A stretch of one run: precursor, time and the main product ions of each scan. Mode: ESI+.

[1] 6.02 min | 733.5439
|MZ|Intensity [%]|
|---|---|
|733.5441|100|

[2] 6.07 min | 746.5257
|MZ|Intensity [%]|
|---|---|
|215.1464|100|
|186.1208|96|
|273.1877|78|
|447.2920|75|
|157.1029|73|
|244.1655|66|
|175.1309|64|
|737.4954|58|
|99.0770|53|
|389.2527|53|
|117.0861|53|
|505.3313|51|
|744.8417|51|
|621.4209|48|
|331.2209|47|
|564.3773|42|
|81.0255|40|
|302.2071|37|
|563.3767|36|
|233.1793|32|
|679.4673|32|
|243.1572|31|

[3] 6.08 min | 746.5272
|MZ|Intensity [%]|
|---|---|
|244.1666|100|
|117.0871|94|
|273.1851|89|
|186.1232|87|
|233.1742|69|
|505.3333|68|
|302.2074|59|
|215.1427|56|
|447.2917|55|
|175.1320|49|
|621.4164|47|
|679.4670|46|
|389.2601|45|
|744.8387|44|
|157.0984|41|
|445.2806|39|
|99.0767|39|
|737.4918|35|
|387.2357|33|
|206.1370|32|
|157.1200|30|
|81.0260|30|

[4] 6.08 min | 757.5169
|MZ|Intensity [%]|
|---|---|
|757.5170|100|
|755.5426|5|
|244.1665|2|
|754.5434|2|
|447.2924|2|
|505.3318|2|
|755.0193|2|
|117.0885|2|
|755.0632|1|
|215.1427|1|
|337.1074|1|
|273.1875|1|
|175.1307|1|
|753.5670|1|
|302.7109|1|
|176.1350|1|
|545.3530|1|
|144.0717|1|
|217.1934|1|
|679.4557|1|
|621.3831|1|
|662.2247|1|

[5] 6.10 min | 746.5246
|MZ|Intensity [%]|
|---|---|
|186.1233|100|
|273.1867|73|
|215.1454|67|
|505.3383|53|
|117.0874|53|
|447.2940|49|
|302.2075|42|
|621.4120|40|
|233.1746|38|
|389.2574|38|
|157.1194|37|
|115.0704|37|
|737.5010|36|
|679.4612|36|
|175.1332|32|
|244.1642|30|
|81.0259|28|
|563.3708|28|
|99.0787|24|
|185.1166|22|
|743.4965|21|
|680.4586|20|

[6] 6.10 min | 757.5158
|MZ|Intensity [%]|
|---|---|
|757.5175|100|
|755.0338|4|
|755.5346|4|
|337.1065|3|
|447.3079|2|
|99.0769|2|
|679.4491|2|
|117.0867|1|
|622.4294|1|
|233.1752|1|
|754.5244|1|
|563.3812|1|
|273.1882|1|
|302.2104|1|
|157.0976|1|
|753.6085|1|
|360.7505|1|
|362.3019|1|
|303.0943|1|
|217.1780|1|
|754.0143|1|
|338.1049|1|

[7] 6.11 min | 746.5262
|MZ|Intensity [%]|
|---|---|
|273.1869|100|
|186.1229|92|
|215.1438|76|
|244.1648|73|
|117.0872|67|
|389.2549|63|
|505.3396|53|
|175.1319|48|
|563.3782|44|
|742.9997|44|
|743.4987|43|
|233.1746|42|
|447.2923|39|
|621.4191|36|
|744.8439|33|
|115.0705|33|
|302.2068|32|
|331.2144|32|
|99.0760|29|
|157.1023|29|
|561.3571|28|
|101.0928|23|

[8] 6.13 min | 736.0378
|MZ|Intensity [%]|
|---|---|
|175.1318|100|
|117.0874|79|
|108.0819|74|
|233.1751|60|
|137.1055|59|
|204.1535|35|
|157.1181|34|
|262.1967|30|
|115.0739|24|
|166.1279|24|
|87.0393|21|
|195.1468|16|
|425.3101|15|
|733.4971|13|
|159.1350|12|
|101.0876|12|
|291.2110|12|
|733.5549|11|
|734.4980|11|
|525.3521|10|
|173.1152|10|
|229.1442|10|

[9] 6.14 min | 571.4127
|MZ|Intensity [%]|
|---|---|
|185.1339|100|
|569.4388|87|
|214.1541|79|
|173.1508|63|
|115.1082|62|
|81.0258|34|
|117.0854|22|
|272.1992|17|
|215.1581|12|
|568.4022|11|
|125.0922|11|
|269.7251|11|
|534.5056|11|
|174.1474|10|
|233.1690|10|
|232.1972|9|
|411.3694|9|
|539.4478|9|
|347.2763|9|
|429.2814|9|
|552.4977|9|
|99.0743|8|

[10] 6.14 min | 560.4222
|MZ|Intensity [%]|
|---|---|
|117.0882|100|
|175.1302|53|
|557.4335|25|
|558.4495|25|
|173.1517|18|
|291.2165|17|
|115.0717|16|
|232.1258|14|
|115.1040|14|
|174.1539|13|
|503.3225|13|
|279.2545|13|
|231.1939|12|
|447.2697|12|
|87.0369|12|
|545.9544|11|
|395.7396|10|
|135.1189|10|
|310.3322|9|
|243.1747|9|
|381.2225|9|
|197.0725|9|

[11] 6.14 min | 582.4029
|MZ|Intensity [%]|
|---|---|
|582.4019|100|
|579.4589|5|
|580.4233|5|
|231.1930|4|
|558.0032|4|
|260.2361|4|
|115.1085|4|
|579.4211|3|
|193.1061|3|
|563.4691|3|
|357.2190|2|
|123.0473|2|
|580.4905|2|
|235.2040|2|
|281.1172|2|
|561.4934|2|
|579.5119|2|
|266.2227|2|
|95.0716|2|
|312.3253|2|
|429.3354|2|
|579.3572|2|

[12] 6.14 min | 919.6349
|MZ|Intensity [%]|
|---|---|
|919.6328|100|
|917.6904|17|
|917.6276|8|
|228.2024|3|
|916.6880|3|
|227.1990|3|
|221.1559|2|
|915.6726|2|
|433.2471|2|
|209.0703|2|
|323.2297|2|
|477.3013|2|
|700.4838|2|
|881.5887|2|
|843.5552|2|
|916.5524|2|
|175.1323|2|
|435.2762|2|
|341.0186|2|
|803.5367|2|
|916.1278|2|
|471.3659|2|

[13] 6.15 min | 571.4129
|MZ|Intensity [%]|
|---|---|
|569.4416|100|
|185.1352|77|
|214.1535|69|
|173.1528|47|
|115.1082|38|
|117.0866|38|
|231.1990|36|
|429.2818|23|
|243.1751|20|
|101.0913|19|
|311.2148|17|
|159.1358|16|
|317.1754|14|
|568.5773|14|
|173.0776|13|
|371.2426|13|
|175.1313|12|
|337.1034|12|
|81.0268|11|
|569.5067|11|
|283.2651|11|
|569.2767|11|

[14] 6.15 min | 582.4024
|MZ|Intensity [%]|
|---|---|
|582.4014|100|
|261.2408|4|
|558.0164|4|
|579.4104|4|
|561.5080|3|
|173.1524|2|
|506.4727|2|
|580.4519|2|
|561.4647|2|
|426.1925|2|
|474.8727|2|
|409.3494|2|
|580.3563|2|
|312.2658|2|
|81.0252|1|
|221.0762|1|
|241.1428|1|
|192.1627|1|
|388.1038|1|
|551.8450|1|
|556.3909|1|
|298.2299|1|

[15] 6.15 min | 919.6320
|MZ|Intensity [%]|
|---|---|
|919.6301|100|
|917.6781|23|
|915.6061|4|
|915.6505|3|
|115.0736|3|
|575.2752|2|
|916.6346|2|
|436.3534|2|
|916.3621|2|
|204.1601|2|
|609.2887|2|
|575.4404|2|
|441.2155|2|
|312.1364|2|
|390.9924|2|
|373.1727|2|
|227.2103|1|
|915.3742|1|
|215.1431|1|
|670.3929|1|
|899.9505|1|
|911.1708|1|

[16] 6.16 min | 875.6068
|MZ|Intensity [%]|
|---|---|
|875.6035|100|
|873.6636|12|
|871.6395|4|
|873.7441|3|
|233.1765|2|
|277.2143|2|
|305.2098|2|
|554.8729|2|
|871.5433|1|
|207.1437|1|
|423.3385|1|
|545.2054|1|
|647.4319|1|
|854.5938|1|
|281.1368|1|
|441.2979|1|
|707.5143|1|
|772.3496|1|
|873.5332|1|
|425.3448|1|
|117.0909|1|
|263.1494|1|

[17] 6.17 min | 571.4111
|MZ|Intensity [%]|
|---|---|
|569.4421|100|
|317.1712|75|
|214.1549|47|
|115.1082|42|
|173.1523|28|
|231.1948|26|
|185.1354|19|
|413.3724|18|
|429.2874|17|
|117.0884|16|
|89.0556|14|
|295.1898|13|
|421.2298|13|
|235.0860|13|
|318.1793|12|
|569.4908|12|
|217.1246|11|
|247.2334|11|
|567.8890|11|
|337.1093|11|
|385.2184|11|
|395.3619|11|

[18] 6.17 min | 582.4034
|MZ|Intensity [%]|
|---|---|
|582.4005|100|
|558.0092|7|
|173.1500|5|
|561.4928|5|
|214.1532|4|
|262.9941|4|
|191.0945|4|
|579.4460|4|
|548.3680|4|
|562.0656|4|
|83.0504|4|
|385.3442|3|
|579.3456|3|
|189.1177|3|
|319.0545|3|
|356.9557|3|
|167.1095|3|
|248.2298|3|
|261.1930|3|
|502.3460|3|
|267.2668|3|
|539.2938|3|

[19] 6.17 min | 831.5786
|MZ|Intensity [%]|
|---|---|
|831.5802|100|
|829.6354|21|
|828.5630|5|
|175.1322|4|
|828.6404|4|
|829.1218|3|
|554.8573|2|
|827.5830|2|
|829.5132|2|
|224.1698|2|
|227.1969|2|
|376.2640|2|
|207.1492|2|
|541.0256|2|
|137.1042|2|
|719.4623|2|
|721.9678|2|
|520.4105|2|
|829.0369|2|
|117.0904|2|
|358.7675|2|
|827.7964|2|

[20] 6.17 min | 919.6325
|MZ|Intensity [%]|
|---|---|
|919.6301|100|
|917.6824|18|
|917.6299|8|
|175.1283|4|
|601.4769|4|
|917.5579|4|
|640.4520|3|
|722.6275|3|
|486.3742|3|
|466.7889|3|
|903.4750|3|
|915.7267|3|
|676.1725|3|
|299.2215|3|
|719.4954|3|
|524.2822|2|
|543.2657|2|
|137.0966|2|
|206.1361|2|
|524.7210|2|
|233.1522|2|
|760.4909|2|

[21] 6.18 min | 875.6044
|MZ|Intensity [%]|
|---|---|
|875.6056|100|
|873.6555|8|
|871.6418|4|
|873.5796|2|
|229.2130|1|
|872.6270|1|
|872.6927|1|
|337.1042|1|
|514.0173|1|
|666.4215|1|
|873.9513|1|
|506.4110|1|
|561.4116|1|
|223.1323|1|
|496.3432|1|
|199.0957|1|
|349.2631|1|
|795.0189|1|
|873.7652|1|
|115.0713|1|
|311.1488|1|
|868.6709|1|

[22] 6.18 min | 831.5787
|MZ|Intensity [%]|
|---|---|
|831.5796|100|
|829.6362|11|
|828.6245|3|
|829.5455|2|
|827.5931|2|
|827.6590|1|
|133.0906|1|
|785.5272|1|
|227.1980|1|
|631.4236|1|
|632.4030|1|
|537.8344|1|
|605.0054|1|
|702.3145|1|
|480.3572|1|
|742.9645|1|
|206.1362|1|
|444.2806|1|
|828.9935|1|
|252.3057|1|
|789.7188|1|
|137.1058|1|

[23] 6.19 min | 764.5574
|MZ|Intensity [%]|
|---|---|
|175.1316|100|
|117.0870|59|
|227.2001|38|
|761.5596|33|
|762.5471|33|
|233.1758|27|
|204.1497|25|
|320.2386|24|
|87.0398|23|
|349.2570|21|
|761.4941|21|
|195.1458|21|
|108.0816|20|
|137.1033|19|
|99.0762|18|
|291.2167|18|
|262.1988|17|
|115.0733|16|
|176.1341|16|
|423.3653|16|
|101.0905|14|
|407.2985|13|

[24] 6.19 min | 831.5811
|MZ|Intensity [%]|
|---|---|
|831.5803|100|
|829.6360|8|
|828.6285|2|
|827.6207|2|
|227.1990|1|
|117.0863|1|
|827.5614|1|
|829.2296|1|
|185.1340|1|
|827.7288|1|
|516.3935|1|
|155.1090|1|
|215.1589|1|
|286.8688|1|
|828.5446|1|
|827.5049|1|
|777.5531|1|
|233.1746|1|
|411.3617|1|
|298.7517|1|
|668.5883|1|
|272.1805|1|

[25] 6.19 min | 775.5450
|MZ|Intensity [%]|
|---|---|
|186.1244|100|
|244.1668|77|
|117.0879|69|
|175.1318|62|
|563.3745|51|
|331.2316|47|
|215.1448|43|
|302.2079|43|
|447.2957|38|
|621.4141|36|
|81.0265|36|
|389.2484|36|
|273.1865|35|
|337.1033|34|
|737.5068|28|
|177.1199|27|
|738.5035|25|
|771.5990|23|
|564.3881|23|
|101.0938|22|
|773.6051|22|
|255.1499|21|

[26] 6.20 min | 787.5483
|MZ|Intensity [%]|
|---|---|
|787.5514|100|
|786.0311|10|
|785.5272|9|
|785.6102|7|
|783.5877|5|
|784.5468|4|
|784.0536|3|
|785.0500|3|
|784.2076|3|
|783.5356|2|
|783.8727|2|
|365.1406|2|
|784.7198|2|
|750.5856|2|
|233.1702|2|
|186.1233|2|
|337.1246|2|
|784.8792|1|
|283.1615|1|
|785.2939|1|
|505.3293|1|
|784.7917|1|

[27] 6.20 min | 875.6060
|MZ|Intensity [%]|
|---|---|
|875.6030|100|
|873.6562|23|
|871.6331|5|
|863.4701|3|
|117.0860|3|
|788.0349|3|
|872.6492|3|
|181.1151|2|
|175.1300|2|
|183.1248|2|
|271.2286|2|
|785.9508|2|
|251.2015|2|
|442.3078|2|
|507.3707|2|
|250.1166|2|
|415.3468|2|
|787.0787|2|
|315.2894|2|
|364.0506|2|
|419.2459|2|
|195.1197|2|

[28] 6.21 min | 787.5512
|MZ|Intensity [%]|
|---|---|
|787.5522|100|
|785.5311|12|
|786.0328|8|
|785.6085|6|
|365.1357|3|
|588.5378|3|
|784.5469|2|
|784.0545|2|
|785.0620|2|
|784.2216|2|
|783.8789|2|
|784.6078|2|
|783.5856|2|
|750.5889|2|
|260.2407|1|
|175.1311|1|
|157.1199|1|
|445.2941|1|
|117.0885|1|
|186.1213|1|
|371.2437|1|
|389.2487|1|

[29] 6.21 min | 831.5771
|MZ|Intensity [%]|
|---|---|
|831.5787|100|
|829.6370|10|
|827.6262|2|
|828.6288|1|
|228.2017|1|
|631.4031|1|
|519.4000|1|
|797.5124|1|
|227.1997|1|
|133.0832|1|
|261.1221|1|
|252.1393|1|
|491.3949|1|
|759.4394|1|
|829.1125|1|
|829.0281|1|
|829.5087|1|
|272.1790|1|
|828.4799|1|
|619.2569|1|
|828.5721|1|
|430.2850|1|

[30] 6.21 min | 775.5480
|MZ|Intensity [%]|
|---|---|
|244.1662|100|
|186.1227|86|
|273.1870|73|
|215.1457|71|
|185.1149|64|
|447.2954|64|
|233.1733|63|
|175.1332|62|
|331.2248|60|
|117.0880|57|
|563.3769|57|
|505.3348|56|
|302.2055|53|
|389.2525|53|
|679.4535|44|
|621.4193|43|
|737.5027|39|
|157.0969|36|
|115.0714|34|
|101.0906|30|
|506.3444|27|
|337.1060|27|

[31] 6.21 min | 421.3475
|MZ|Intensity [%]|
|---|---|
|217.1574|100|
|149.0232|63|
|421.3517|59|
|150.0248|28|
|85.0960|21|
|218.1576|14|
|127.1406|14|
|203.1416|14|
|275.1600|12|
|403.3411|12|
|173.1339|11|
|191.1849|10|
|419.2155|9|
|283.1962|9|
|293.1691|8|
|177.1584|8|
|174.1334|8|
|180.9887|8|
|232.2155|8|
|266.2042|8|
|200.9866|7|
|267.2232|7|

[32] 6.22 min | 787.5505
|MZ|Intensity [%]|
|---|---|
|787.5508|100|
|785.5323|14|
|786.0336|10|
|785.6133|5|
|785.0657|2|
|784.5569|2|
|783.5717|2|
|784.0555|2|
|117.0877|2|
|783.8705|1|
|588.5304|1|
|784.2205|1|
|215.1432|1|
|750.5895|1|
|175.1288|1|
|365.1326|1|
|563.3710|1|
|261.2309|1|
|411.3579|1|
|366.1400|1|
|157.1210|1|
|604.5304|1|

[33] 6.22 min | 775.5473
|MZ|Intensity [%]|
|---|---|
|244.1666|100|
|215.1440|87|
|186.1222|77|
|175.1334|74|
|679.4615|62|
|117.0883|59|
|273.1836|56|
|447.2926|52|
|505.3325|52|
|563.3748|52|
|389.2546|51|
|99.0766|46|
|157.1039|43|
|621.4133|42|
|506.3392|31|
|302.2100|30|
|775.5537|30|
|243.1595|28|
|185.1141|25|
|771.5131|25|
|387.2369|24|
|619.3994|24|

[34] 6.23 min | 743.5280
|MZ|Intensity [%]|
|---|---|
|743.5281|100|
|741.5857|10|
|741.5247|3|
|740.5734|3|
|175.1324|2|
|380.2444|1|
|415.0410|1|
|719.4904|1|
|273.1899|1|
|425.3698|1|
|740.7059|1|
|181.1751|1|
|725.5330|1|
|360.0280|1|
|423.3583|1|
|424.3600|1|
|717.5736|1|
|352.2417|1|
|309.1144|1|
|403.1859|1|
|225.2000|1|
|101.0922|1|

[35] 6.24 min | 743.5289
|MZ|Intensity [%]|
|---|---|
|743.5289|100|
|741.5842|7|
|740.5605|2|
|739.5657|1|
|429.0914|1|
|434.3123|1|
|740.8670|1|
|166.0934|1|
|210.1176|1|
|359.0273|1|
|386.2348|1|
|233.1737|1|
|355.0670|1|
|603.4069|1|
|543.3654|1|
|621.4080|1|
|175.1312|1|
|247.8241|1|
|157.1190|1|
|245.2210|1|
|369.1198|1|
|424.3697|1|

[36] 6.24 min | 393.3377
|MZ|Intensity [%]|
|---|---|
|393.3361|100|
|127.0345|61|
|225.1472|50|
|239.1680|49|
|157.1002|35|
|81.0647|33|
|337.2691|31|
|301.3005|25|
|185.1420|24|
|281.2245|24|
|195.1174|23|
|201.1748|23|
|391.2985|23|
|267.1965|22|
|115.0390|21|
|121.0965|21|
|183.1009|21|
|351.2148|21|
|193.1141|20|
|179.0926|20|
|276.1755|20|
|121.0606|19|

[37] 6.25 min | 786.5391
|MZ|Intensity [%]|
|---|---|
|786.5390|100|
|784.0574|5|
|784.5773|5|
|783.5948|3|
|783.5414|3|
|365.1365|2|
|783.8671|2|
|784.2053|2|
|159.1373|2|
|775.5518|1|
|215.1422|1|
|776.0601|1|
|302.2029|1|
|389.2471|1|
|782.5874|1|
|680.4539|1|
|273.1914|1|
|621.4215|1|
|157.1199|1|
|227.1983|1|
|233.1733|1|
|244.1671|1|

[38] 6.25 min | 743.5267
|MZ|Intensity [%]|
|---|---|
|743.5275|100|
|741.5795|8|
|299.0576|2|
|740.5662|2|
|159.1392|1|
|739.5699|1|
|233.1737|1|
|225.0461|1|
|739.6125|1|
|231.1550|1|
|228.2029|1|
|409.2721|1|
|741.4383|1|
|543.3439|1|
|117.0880|1|
|429.0848|1|
|171.1390|1|
|175.1332|1|
|301.0547|1|
|380.2714|1|
|686.8960|1|
|207.1544|1|

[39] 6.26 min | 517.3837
|MZ|Intensity [%]|
|---|---|
|517.3872|100|
|233.1134|47|
|515.3899|31|
|108.0826|18|
|173.0767|15|
|235.1344|13|
|137.1052|13|
|195.1502|11|
|347.1831|9|
|459.3274|8|
|445.2775|7|
|177.1130|7|
|469.4006|6|
|192.1181|6|
|505.3536|6|
|403.2478|6|
|443.7981|6|
|231.1174|6|
|309.0978|6|
|322.2261|6|
|413.3698|6|
|423.3596|5|

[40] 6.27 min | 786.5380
|MZ|Intensity [%]|
|---|---|
|786.5388|100|
|784.0612|6|
|784.5618|5|
|783.6017|4|
|784.1949|3|
|621.4060|2|
|365.1376|2|
|157.0934|1|
|783.8680|1|
|785.0143|1|
|505.3401|1|
|337.1009|1|
|503.3153|1|
|186.1215|1|
|360.2602|1|
|184.0715|1|
|447.2840|1|
|782.5682|1|
|783.1697|1|
|677.4620|1|
|507.3500|1|
|738.5210|1|

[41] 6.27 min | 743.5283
|MZ|Intensity [%]|
|---|---|
|743.5286|100|
|741.5854|21|
|739.5670|4|
|117.0884|3|
|740.5681|2|
|299.0622|2|
|244.1622|2|
|233.1763|2|
|641.9449|2|
|175.1288|2|
|408.3040|1|
|227.1987|1|
|699.9763|1|
|505.1167|1|
|576.4746|1|
|737.4932|1|
|429.0781|1|
|423.3584|1|
|115.0708|1|
|239.0964|1|
|283.2664|1|
|79.0592|1|

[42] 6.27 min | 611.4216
|MZ|Intensity [%]|
|---|---|
|611.4244|100|
|609.4976|7|
|425.3751|7|
|214.1569|4|
|423.3746|4|
|393.3497|4|
|175.1305|4|
|608.5458|3|
|272.1967|3|
|323.2620|3|
|187.1072|3|
|295.1427|3|
|268.9849|3|
|609.4547|2|
|407.3665|2|
|115.1072|2|
|395.3561|2|
|153.1292|2|
|189.1589|2|
|607.5209|2|
|173.1363|2|
|267.2067|2|

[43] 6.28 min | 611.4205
|MZ|Intensity [%]|
|---|---|
|611.4225|100|
|425.3771|9|
|609.5049|8|
|205.1951|7|
|608.4886|4|
|81.0273|4|
|423.3575|4|
|606.0696|3|
|411.3602|3|
|261.1169|3|
|141.1768|3|
|149.1309|3|
|604.5288|3|
|189.1236|2|
|203.0229|2|
|295.1263|2|
|349.2552|2|
|197.0668|2|
|291.1790|2|
|114.0611|2|
|272.1981|2|
|274.2171|2|

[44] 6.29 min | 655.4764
|MZ|Intensity [%]|
|---|---|
|655.4741|100|
|653.5335|21|
|337.1035|15|
|338.1094|9|
|652.5120|5|
|245.1347|5|
|166.1312|4|
|653.4838|4|
|159.1195|4|
|281.2464|4|
|177.1225|3|
|651.5016|3|
|467.2755|3|
|187.1413|3|
|541.3859|3|
|635.5298|3|
|652.4470|3|
|309.2305|3|
|553.4365|3|
|291.1618|3|
|408.3668|3|
|172.1233|3|

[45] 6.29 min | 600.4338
|MZ|Intensity [%]|
|---|---|
|173.1517|100|
|214.1557|75|
|185.1333|59|
|81.0267|59|
|115.1088|48|
|231.1952|29|
|243.1783|21|
|233.1717|19|
|272.1974|19|
|291.2121|18|
|117.0853|17|
|429.2847|14|
|597.4533|14|
|319.1839|13|
|289.2398|13|
|423.3603|13|
|598.4565|12|
|174.1546|11|
|247.2421|11|
|297.2431|11|
|413.3714|11|
|349.2586|10|

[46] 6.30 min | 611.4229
|MZ|Intensity [%]|
|---|---|
|611.4236|100|
|425.3763|9|
|205.1911|4|
|423.3636|4|
|115.1077|4|
|220.1795|4|
|185.1266|4|
|609.5010|3|
|214.1527|3|
|215.1531|3|
|424.3769|3|
|293.1789|3|
|303.1566|2|
|608.5342|2|
|243.1804|2|
|426.3794|2|
|565.3658|2|
|99.0730|2|
|177.1264|2|
|536.2269|2|
|272.7004|2|
|193.0866|2|

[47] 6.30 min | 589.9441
|MZ|Intensity [%]|
|---|---|
|117.0872|100|
|115.1080|42|
|173.1496|41|
|174.1538|28|
|587.4299|22|
|175.1260|21|
|291.2200|21|
|233.1746|18|
|145.1210|16|
|231.1973|15|
|587.3906|15|
|99.0754|13|
|327.3397|12|
|394.3470|12|
|115.0668|11|
|159.1005|11|
|234.1800|11|
|141.1208|10|
|189.0738|10|
|184.0667|9|
|349.2336|9|
|529.3551|9|

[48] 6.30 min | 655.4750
|MZ|Intensity [%]|
|---|---|
|655.4757|100|
|338.1075|16|
|653.5283|12|
|337.1059|6|
|137.1036|5|
|201.1625|4|
|609.4096|4|
|652.5145|3|
|195.1594|2|
|519.4433|2|
|427.7187|2|
|146.1100|2|
|409.3536|2|
|422.2501|2|
|339.1272|2|
|375.2189|2|
|415.2596|2|
|653.2013|2|
|108.0785|2|
|339.1053|2|
|637.4763|2|
|651.5369|2|

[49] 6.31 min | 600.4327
|MZ|Intensity [%]|
|---|---|
|173.1517|100|
|185.1333|76|
|81.0262|64|
|115.1083|60|
|214.1529|57|
|413.3749|35|
|243.1766|34|
|231.1917|28|
|395.3616|28|
|272.1989|25|
|597.4427|20|
|175.1318|17|
|409.3551|16|
|371.2416|14|
|194.9963|13|
|174.1573|13|
|301.2150|12|
|117.0864|11|
|487.3192|11|
|111.0777|11|
|159.1355|11|
|405.3157|10|

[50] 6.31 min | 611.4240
|MZ|Intensity [%]|
|---|---|
|611.4243|100|
|423.3618|5|
|609.5085|4|
|411.3658|4|
|301.7213|3|
|424.3674|3|
|609.4520|3|
|406.3445|3|
|421.2430|2|
|608.9449|2|
|173.1598|2|
|608.4991|2|
|85.0456|2|
|600.4230|2|
|608.4586|2|
|269.2258|2|
|407.3885|2|
|299.1209|2|
|101.0895|2|
|254.1439|2|
|337.1030|2|
|102.0616|2|

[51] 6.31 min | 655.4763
|MZ|Intensity [%]|
|---|---|
|655.4750|100|
|653.5341|17|
|338.1057|15|
|337.1051|8|
|652.5216|3|
|133.0832|3|
|339.1062|3|
|165.1566|3|
|200.9939|3|
|294.2156|2|
|101.0681|2|
|275.2216|2|
|227.1268|2|
|115.0688|2|
|652.4354|2|
|89.0562|2|
|291.2051|2|
|256.1212|2|
|294.1540|2|
|340.1441|2|
|343.1627|2|
|111.1148|2|

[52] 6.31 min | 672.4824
|MZ|Intensity [%]|
|---|---|
|669.5249|100|
|670.5222|39|
|411.3625|30|
|137.1033|25|
|175.1406|22|
|166.1250|21|
|108.0817|16|
|117.0864|15|
|195.7999|15|
|244.1629|12|
|340.2295|12|
|508.3989|11|
|339.2321|11|
|669.4348|11|
|445.2742|10|
|197.0794|10|
|204.2290|10|
|215.1443|9|
|176.7861|9|
|195.1499|8|
|393.3613|8|
|672.4835|8|

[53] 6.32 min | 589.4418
|MZ|Intensity [%]|
|---|---|
|117.0883|100|
|173.1524|93|
|115.1086|75|
|175.1322|42|
|115.0735|32|
|233.1743|31|
|586.0534|31|
|587.4153|25|
|558.0128|24|
|234.1801|22|
|587.5515|22|
|587.0733|15|
|310.3089|15|
|586.0013|15|
|176.1364|14|
|308.1967|14|
|137.1031|13|
|587.0427|13|
|587.4846|12|
|586.4580|11|
|510.4445|10|
|278.0605|10|

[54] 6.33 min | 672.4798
|MZ|Intensity [%]|
|---|---|
|670.5222|100|
|669.5285|98|
|166.1270|51|
|175.1312|33|
|233.1764|23|
|108.0839|22|
|99.0780|21|
|215.1369|20|
|273.1943|20|
|186.1265|19|
|340.2331|17|
|507.4195|15|
|157.1169|14|
|509.4133|13|
|117.0909|13|
|427.2969|13|
|505.3342|13|
|101.0887|12|
|506.3603|11|
|115.0712|10|
|137.1019|10|
|574.6682|10|

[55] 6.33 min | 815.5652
|MZ|Intensity [%]|
|---|---|
|815.5595|100|
|813.5708|48|
|634.5813|14|
|652.5847|13|
|233.1731|8|
|635.5759|8|
|653.5846|6|
|309.2762|6|
|429.0652|6|
|117.0870|5|
|811.6087|5|
|812.4349|5|
|617.3613|5|
|485.8418|4|
|215.1455|4|
|157.1267|4|
|175.1335|4|
|293.0596|4|
|355.0710|4|
|563.3793|4|
|788.9674|4|
|199.1689|4|

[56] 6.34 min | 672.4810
|MZ|Intensity [%]|
|---|---|
|670.5299|100|
|669.5231|89|
|108.0821|55|
|339.2342|32|
|175.1311|26|
|508.4147|25|
|507.4185|22|
|166.1262|21|
|235.1614|20|
|447.2908|20|
|157.1209|19|
|215.1456|19|
|253.1882|17|
|254.1823|17|
|99.0388|13|
|340.2362|13|
|115.0733|13|
|214.1349|12|
|253.8472|12|
|331.2221|12|
|507.3185|11|
|287.1816|11|

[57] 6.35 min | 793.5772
|MZ|Intensity [%]|
|---|---|
|175.1309|100|
|117.0870|84|
|233.1767|78|
|108.0815|65|
|291.2197|58|
|157.1200|48|
|115.0727|43|
|137.1054|41|
|262.1941|33|
|204.1535|32|
|349.2627|31|
|99.0765|29|
|425.3064|27|
|320.2371|26|
|231.1548|23|
|166.1251|21|
|101.0927|21|
|791.5349|20|
|291.7202|20|
|234.1743|19|
|599.4314|19|
|224.1733|17|

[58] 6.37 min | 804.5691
|MZ|Intensity [%]|
|---|---|
|186.1232|100|
|215.1443|92|
|273.1872|82|
|117.0875|65|
|447.2912|64|
|302.2102|60|
|99.0765|56|
|175.1308|53|
|233.1703|51|
|185.1144|42|
|801.5667|42|
|505.3321|41|
|621.4166|40|
|244.1672|38|
|801.0334|33|
|243.1560|33|
|157.1030|32|
|563.3792|31|
|157.1208|30|
|389.2518|30|
|331.2287|30|
|115.0724|30|

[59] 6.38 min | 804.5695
|MZ|Intensity [%]|
|---|---|
|186.1232|100|
|801.5606|75|
|273.1881|69|
|447.2947|63|
|244.1644|55|
|117.0883|54|
|215.1443|53|
|563.3793|50|
|800.5279|49|
|389.2530|49|
|302.2093|47|
|505.3367|46|
|175.1308|44|
|99.0757|43|
|157.1208|43|
|115.0714|39|
|801.0390|37|
|233.1773|36|
|272.1808|31|
|621.4205|30|
|185.1158|29|
|101.0938|28|

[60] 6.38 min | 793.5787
|MZ|Intensity [%]|
|---|---|
|175.1307|100|
|117.0876|81|
|233.1755|81|
|108.0832|54|
|204.1530|53|
|137.1042|53|
|291.2191|48|
|262.1980|44|
|99.0755|40|
|195.1470|36|
|166.1261|29|
|157.1229|27|
|101.0915|24|
|224.1687|24|
|115.0711|23|
|349.2585|18|
|425.3107|15|
|159.1338|15|
|176.1376|15|
|215.1628|14|
|291.7179|14|
|793.5811|13|

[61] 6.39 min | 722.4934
|MZ|Intensity [%]|
|---|---|
|663.4544|100|
|664.4565|51|
|607.3923|45|
|551.3288|21|
|495.2657|15|
|685.4333|14|
|552.3282|11|
|608.3945|10|
|175.1329|10|
|496.2703|8|
|665.4598|8|
|439.2034|7|
|117.0887|7|
|115.0705|6|
|383.1431|5|
|609.3999|5|
|686.4338|5|

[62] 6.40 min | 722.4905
|MZ|Intensity [%]|
|---|---|
|663.4550|100|
|664.4562|54|
|607.3912|49|
|551.3288|32|
|495.2656|27|
|608.3944|23|
|685.4344|20|
|552.3322|17|
|496.2726|13|
|665.4619|12|
|439.2014|11|
|117.0875|6|
|383.1418|6|
|175.1323|5|
|686.4330|5|
|609.4026|4|

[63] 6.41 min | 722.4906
|MZ|Intensity [%]|
|---|---|
|663.4542|100|
|664.4556|57|
|607.3926|42|
|551.3301|24|
|608.3943|19|
|495.2672|19|
|552.3307|14|
|685.4346|14|
|665.4604|12|
|439.2047|9|
|496.2709|5|
|686.4395|4|

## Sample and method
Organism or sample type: Homo sapiens
Mass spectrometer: maXis
Material: skin
Clinical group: healthy
Project: DrugMetabolism
Tags: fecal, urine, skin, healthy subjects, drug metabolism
